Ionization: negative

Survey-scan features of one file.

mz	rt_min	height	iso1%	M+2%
749.034	3.96	1.8e2	-	-
735.023	3.96	1.6e2	-	-
736.027	3.96	1.3e2	-	-
739.032	3.96	9.6e1	-	-
610.917	3.96	8.5e1	-	-
781.036	3.96	7.2e1	-	-
673.108	3.96	6.7e1	-	-
814.985	3.96	5.1e1	-	-
816.991	3.96	4.5e1	-	-
178.838	3.96	3.5e1	-	-
844.121	3.96	3.1e1	-	-
609.141	3.98	4.5e4	28	-
711.070	3.98	8.9e2	30	40
709.067	3.98	2.8e2	36	-
708.065	3.98	2.3e2	-	-
734.023	3.98	1.4e2	-	-
731.028	3.98	1.2e2	-	-
445.069	3.98	1.1e2	-	-
812.993	3.98	9.8e1	-	-
701.038	3.98	7.5e1	-	-
728.072	3.98	5.8e1	-	-
811.973	3.98	4.8e1	-	-
813.980	3.98	3.5e1	-	-
876.916	3.98	3.0e1	-	-
830.016	3.98	2.9e1	-	-
804.957	3.98	2.5e1	-	-
917.209	4.00	7.6e1	-	-
739.205	4.01	1.5e3	36	11
307.083	4.01	1.7e2	-	-
159.893	4.05	3.7e1	-	-
681.056	4.06	6.1e2	-	-
577.118	4.06	2.1e2	-	-
663.096	4.06	2.1e2	-	-
679.054	4.06	1.6e2	-	-
755.021	4.06	7.6e1	45	-
783.989	4.06	3.1e1	-	-
579.130	4.08	1.0e4	22	-
625.135	4.08	4.0e3	34	10
683.052	4.08	2.8e2	-	-
755.200	4.08	2.6e2	40	15
